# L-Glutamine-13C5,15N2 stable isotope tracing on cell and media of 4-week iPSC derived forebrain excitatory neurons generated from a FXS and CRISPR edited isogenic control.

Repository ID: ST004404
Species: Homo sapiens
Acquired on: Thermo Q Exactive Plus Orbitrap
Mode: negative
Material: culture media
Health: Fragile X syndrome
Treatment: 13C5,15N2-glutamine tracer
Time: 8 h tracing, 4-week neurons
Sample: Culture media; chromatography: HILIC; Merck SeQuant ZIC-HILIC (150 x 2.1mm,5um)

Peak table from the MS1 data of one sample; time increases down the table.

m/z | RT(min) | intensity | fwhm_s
237.089 | 1.17 | 2.0e5 | 3
108.019 | 1.30 | 6.6e5 | 13
98.024 | 1.30 | 5.6e5 | 32
94.003 | 1.30 | 5.4e5 | 6
125.035 | 1.30 | 5.3e5 | 13
76.987 | 1.30 | 3.8e5 | 9
152.046 | 1.30 | 3.7e5 | 13
138.030 | 1.30 | 3.6e5 | 13
76.003 | 1.30 | 3.6e5 | 13
100.998 | 1.30 | 3.0e5 | 9
117.019 | 1.30 | 3.0e5 | 4
160.062 | 1.30 | 2.6e5 | 13
132.019 | 1.30 | 2.5e5 | 13
115.014 | 1.30 | 2.5e5 | 12
98.035 | 1.30 | 2.3e5 | 13
104.024 | 1.30 | 2.1e5 | 13
109.003 | 1.30 | 2.0e5 | 12
97.003 | 1.30 | 1.8e5 | 13
151.062 | 1.30 | 1.7e5 | 15
137.046 | 1.30 | 1.7e5 | 13
79.029 | 1.30 | 1.6e5 | 13
122.035 | 1.32 | 1.2e6 | 15
136.051 | 1.32 | 1.1e6 | 15
157.051 | 1.32 | 1.1e6 | 13
123.055 | 1.32 | 9.6e5 | 17
133.051 | 1.32 | 9.2e5 | 13
90.008 | 1.32 | 8.7e5 | 13
93.008 | 1.32 | 6.6e5 | 15
175.062 | 1.32 | 6.3e5 | 13
149.046 | 1.32 | 4.9e5 | 15
172.062 | 1.32 | 4.2e5 | 13
116.024 | 1.32 | 3.7e5 | 12
202.073 | 1.32 | 3.3e5 | 13
123.019 | 1.32 | 2.9e5 | 13
184.062 | 1.32 | 2.9e5 | 13
158.046 | 1.32 | 2.8e5 | 13
135.030 | 1.32 | 2.7e5 | 15
200.094 | 1.32 | 2.6e5 | 15
216.089 | 1.32 | 2.4e5 | 13
147.030 | 1.32 | 1.9e5 | 13
203.093 | 1.32 | 1.8e5 | 15
173.046 | 1.35 | 4.0e5 | 13
183.067 | 1.35 | 2.6e5 | 13
225.089 | 1.35 | 2.4e5 | 7
89.013 | 1.35 | 2.3e5 | 13
228.089 | 1.35 | 2.2e5 | 7
155.036 | 1.35 | 1.9e5 | 13
158.035 | 1.35 | 1.6e5 | 13
123.055 | 1.42 | 8.8e5 | 20
117.019 | 1.42 | 2.4e5 | 6
166.054 | 1.52 | 1.0e6 | 20
76.987 | 1.61 | 2.5e5 | 6
166.054 | 1.66 | 1.1e6 | 16
172.957 | 1.69 | 2.7e5 | 73
174.078 | 1.78 | 2.5e5 | 6
76.003 | 1.78 | 2.2e5 | 12
159.030 | 1.78 | 1.8e5 | 22
196.062 | 1.78 | 1.8e5 | 14
147.030 | 1.78 | 1.7e5 | 7
117.019 | 1.78 | 1.7e5 | 13
160.062 | 1.78 | 1.6e5 | 9
489.278 | 1.88 | 1.9e5 | 9
747.520 | 1.88 | 1.6e5 | 12
885.552 | 1.90 | 1.3e6 | 10
838.562 | 1.90 | 8.9e5 | 11
836.547 | 1.90 | 6.2e5 | 10
810.531 | 1.90 | 5.8e5 | 10
317.140 | 1.90 | 5.2e5 | 7
883.536 | 1.90 | 4.1e5 | 10
788.547 | 1.90 | 3.9e5 | 13
812.546 | 1.90 | 3.5e5 | 10
786.531 | 1.90 | 3.1e5 | 11
857.520 | 1.90 | 2.2e5 | 10
418.777 | 1.90 | 2.1e5 | 10
404.762 | 1.90 | 1.6e5 | 7
859.535 | 1.90 | 1.6e5 | 9
473.283 | 1.91 | 4.6e5 | 10
421.227 | 1.91 | 3.1e5 | 8
333.171 | 1.91 | 2.6e5 | 9
339.200 | 1.93 | 6.3e5 | 12
279.161 | 1.93 | 5.3e5 | 9
369.301 | 1.93 | 3.0e5 | 11
760.515 | 1.93 | 3.0e5 | 14
766.542 | 1.95 | 7.3e5 | 24
750.546 | 1.95 | 6.5e5 | 29
748.530 | 1.95 | 6.2e5 | 21
722.515 | 1.95 | 4.9e5 | 23
764.525 | 1.95 | 4.1e5 | 17
429.374 | 1.95 | 3.6e5 | 11
752.560 | 1.95 | 2.2e5 | 31
738.511 | 1.95 | 2.0e5 | 19
776.563 | 1.95 | 1.9e5 | 26
281.249 | 1.96 | 7.8e5 | 28
447.135 | 1.96 | 5.3e5 | 9
297.244 | 1.96 | 4.7e5 | 13
91.021 | 1.98 | 1.1e6 | 24
248.080 | 1.98 | 6.1e5 | 10
269.132 | 1.98 | 6.0e5 | 10
149.009 | 1.98 | 5.1e5 | 20
240.059 | 1.98 | 5.1e5 | 14
166.040 | 1.98 | 4.8e5 | 20
269.249 | 1.98 | 4.3e5 | 12
253.218 | 1.98 | 4.3e5 | 34
314.078 | 1.98 | 3.8e5 | 14
224.027 | 1.98 | 3.3e5 | 16
242.221 | 1.98 | 2.3e5 | 13
243.116 | 1.98 | 1.8e5 | 9
225.025 | 1.98 | 2.0e5 | 17
299.259 | 2.00 | 4.6e5 | 11
842.557 | 2.00 | 3.1e5 | 19
279.233 | 2.00 | 2.1e5 | 14
714.510 | 2.00 | 1.7e5 | 23
241.217 | 2.00 | 1.2e6 | 11
269.213 | 2.00 | 8.6e5 | 11
297.047 | 2.00 | 5.6e5 | 17
239.202 | 2.00 | 4.0e5 | 11
233.155 | 2.00 | 2.6e5 | 14
564.537 | 2.00 | 2.2e5 | 18
674.486 | 2.00 | 1.9e5 | 24
225.186 | 2.00 | 1.7e5 | 12
819.560 | 2.02 | 4.1e5 | 20
239.129 | 2.02 | 3.8e5 | 19
236.096 | 2.02 | 3.3e5 | 11
790.524 | 2.02 | 3.3e5 | 17
249.186 | 2.02 | 2.8e5 | 9
315.076 | 2.02 | 2.3e5 | 15
287.106 | 2.02 | 2.0e5 | 10
868.573 | 2.02 | 2.0e5 | 17
241.144 | 2.02 | 1.9e5 | 21
313.239 | 2.02 | 1.9e5 | 14
870.588 | 2.02 | 1.9e5 | 23
355.168 | 2.02 | 1.8e5 | 10
257.213 | 2.02 | 1.8e5 | 13
311.223 | 2.02 | 1.8e5 | 11
309.171 | 2.03 | 2.1e5 | 13
536.506 | 2.03 | 2.0e5 | 15
412.181 | 2.03 | 1.9e5 | 10
213.186 | 2.05 | 9.5e5 | 11
195.139 | 2.05 | 3.7e5 | 16
751.550 | 2.05 | 2.7e5 | 31
156.056 | 2.05 | 2.4e5 | 16
188.057 | 2.05 | 2.4e5 | 14
816.541 | 2.05 | 2.2e5 | 17
117.020 | 2.05 | 2.2e5 | 14
146.054 | 2.05 | 2.0e5 | 27
107.037 | 2.05 | 1.9e5 | 33
283.192 | 2.05 | 1.7e5 | 11
147.030 | 2.05 | 1.7e5 | 19
185.046 | 2.05 | 1.6e5 | 6
132.019 | 2.05 | 1.6e5 | 9
255.197 | 2.05 | 2.4e5 | 9
205.159 | 2.07 | 1.4e6 | 16
818.557 | 2.07 | 8.4e5 | 20
271.228 | 2.07 | 8.0e5 | 10
265.109 | 2.07 | 6.8e5 | 11
283.156 | 2.07 | 5.8e5 | 13
197.154 | 2.07 | 5.0e5 | 13
673.482 | 2.07 | 4.1e5 | 24
94.003 | 2.07 | 4.0e5 | 14
846.589 | 2.07 | 3.7e5 | 26
671.467 | 2.07 | 3.5e5 | 19
645.452 | 2.07 | 3.3e5 | 19
385.179 | 2.07 | 2.9e5 | 9
241.181 | 2.07 | 1.8e5 | 14
778.577 | 2.07 | 1.7e5 | 30
556.306 | 2.07 | 1.6e5 | 13
281.177 | 2.07 | 1.6e5 | 14
251.166 | 2.07 | 3.4e5 | 11
385.166 | 2.07 | 3.0e5 | 10
528.274 | 2.07 | 2.5e5 | 10
285.207 | 2.07 | 1.7e5 | 11
185.154 | 2.09 | 9.2e5 | 11
207.139 | 2.09 | 7.4e5 | 14
844.572 | 2.09 | 3.0e5 | 20
183.138 | 2.09 | 2.6e5 | 17
742.541 | 2.09 | 2.4e5 | 29
251.129 | 2.10 | 3.3e5 | 14
281.140 | 2.10 | 2.4e5 | 13
236.142 | 2.10 | 1.7e5 | 11
295.155 | 2.10 | 1.7e5 | 14
401.161 | 2.12 | 4.8e5 | 10
847.592 | 2.12 | 1.9e5 | 27
313.166 | 2.12 | 1.9e5 | 16
167.143 | 2.12 | 1.8e5 | 11
263.129 | 2.12 | 1.7e5 | 13
417.156 | 2.12 | 7.6e5 | 10
267.161 | 2.12 | 4.4e5 | 13
221.155 | 2.12 | 3.7e5 | 25
161.060 | 2.14 | 8.1e5 | 24
794.555 | 2.14 | 7.1e5 | 26
235.134 | 2.14 | 4.4e5 | 14
763.563 | 2.14 | 4.0e5 | 20
219.103 | 2.14 | 3.7e5 | 13
223.134 | 2.14 | 3.4e5 | 14
716.526 | 2.14 | 2.4e5 | 29
227.165 | 2.14 | 1.9e5 | 12
255.124 | 2.14 | 1.7e5 | 20
616.472 | 2.15 | 2.1e5 | 21
199.133 | 2.16 | 5.0e5 | 23
237.113 | 2.16 | 3.6e5 | 11
